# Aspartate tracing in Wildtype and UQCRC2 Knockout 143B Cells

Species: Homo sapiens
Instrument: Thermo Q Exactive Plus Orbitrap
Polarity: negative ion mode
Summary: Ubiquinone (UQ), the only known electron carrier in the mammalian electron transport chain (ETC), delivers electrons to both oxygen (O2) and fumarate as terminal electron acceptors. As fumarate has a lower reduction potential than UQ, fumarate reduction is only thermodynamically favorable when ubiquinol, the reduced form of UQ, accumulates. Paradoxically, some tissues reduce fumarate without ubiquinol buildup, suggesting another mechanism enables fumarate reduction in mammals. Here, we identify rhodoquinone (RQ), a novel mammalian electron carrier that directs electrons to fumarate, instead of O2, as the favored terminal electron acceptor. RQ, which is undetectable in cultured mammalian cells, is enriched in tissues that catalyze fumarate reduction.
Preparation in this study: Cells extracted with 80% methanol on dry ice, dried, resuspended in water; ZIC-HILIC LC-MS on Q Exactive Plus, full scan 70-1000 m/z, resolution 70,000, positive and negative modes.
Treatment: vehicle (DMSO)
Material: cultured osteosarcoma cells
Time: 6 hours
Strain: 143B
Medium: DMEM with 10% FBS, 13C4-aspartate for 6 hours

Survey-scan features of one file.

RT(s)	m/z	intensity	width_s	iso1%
503	720.061	1.3e5	10	22
503	139.006	1.0e5	7	-
503	273.933	8.6e4	8	-
503	173.044	6.1e4	17	-
503	275.929	6.1e4	7	-
503	153.867	6.1e4	11	-
503	185.980	6.1e4	6	-
503	333.059	6.1e4	12	-
503	219.931	5.7e4	11	-
503	158.045	4.5e4	17	-
503	170.117	3.3e4	9	-
503	391.024	3.3e4	9	-
503	159.126	3.0e4	10	-
503	221.927	2.8e4	11	-
503	227.066	2.7e4	3	-
503	407.035	2.4e4	6	-
503	379.130	2.3e4	11	-
503	385.023	1.1e5	10	-
503	245.077	8.4e4	10	-
503	246.020	5.0e4	7	-
504	231.098	1.6e5	15	-
504	181.028	1.5e5	11	-
504	132.055	1.5e5	6	-
504	132.899	7.7e4	40	-
504	201.801	6.7e4	7	-
504	183.034	4.2e4	9	-
504	220.929	4.1e4	10	-
504	211.133	3.2e4	7	-
504	237.956	3.2e4	9	-
504	236.958	3.1e4	10	-
505	383.027	1.6e5	11	-
505	482.151	2.7e4	11	32
506	205.017	1.9e5	13	-
506	384.024	1.1e5	10	-
506	145.070	1.1e5	9	-
506	181.037	9.0e4	16	-
506	517.128	8.0e4	10	34
506	157.129	5.9e4	13	-
506	309.109	4.6e4	14	-
506	158.089	4.6e4	29	-
506	386.022	3.8e4	10	-
506	83.049	3.4e4	17	-
506	141.054	3.3e4	17	-
506	73.568	3.2e4	9	-
506	387.019	3.2e4	10	15
506	77.968	2.7e4	9	-
506	222.926	2.3e4	6	-
506	319.027	7.4e4	11	-
506	371.071	4.6e4	9	-
506	551.078	3.1e4	10	32
507	457.167	2.0e5	11	18
507	145.003	1.5e5	14	-
507	542.058	8.5e4	13	-
507	202.082	7.9e4	14	-
507	808.171	7.9e4	11	-
507	150.001	4.2e4	43	-
507	402.164	4.2e4	12	-
507	265.020	3.9e4	10	-
507	218.994	3.9e4	6	-
507	187.060	3.7e4	10	-
507	200.173	3.5e4	17	-
507	153.055	3.2e4	7	-
507	150.055	2.8e4	10	-
507	873.190	2.6e4	7	-
507	336.094	3.2e4	11	-
507	662.603	2.2e4	10	-
507	562.036	2.2e4	11	-
507	411.077	2.2e4	13	-
509	367.105	1.7e5	15	-
509	125.899	7.5e4	13	-
509	830.154	6.8e4	6	-
509	141.979	5.5e4	17	-
509	93.044	5.2e4	20	-
509	333.111	5.0e4	9	13
509	158.081	4.1e4	10	-
509	72.992	3.8e4	11	-
509	84.008	3.4e4	10	-
509	227.992	3.2e4	10	-
509	239.128	2.5e4	13	-
509	528.204	2.3e4	11	-
509	699.130	2.3e4	9	-
509	627.220	1.1e5	9	39
509	481.164	8.0e4	10	17
509	349.046	2.4e4	13	-
510	84.044	1.7e5	14	-
510	329.087	1.3e5	10	11
510	116.927	1.2e5	26	-
510	99.055	7.7e4	13	-
510	257.077	7.0e4	12	11
510	97.039	6.2e4	17	-
510	347.050	6.2e4	11	-
510	194.905	5.5e4	16	-
510	276.063	5.4e4	9	-
510	192.102	4.2e4	9	-
510	108.020	4.1e4	10	-
510	366.108	4.0e4	17	-
510	475.147	2.9e4	7	-
510	607.227	9.8e4	10	26
510	507.150	4.2e4	10	-
510	661.171	3.9e4	10	-
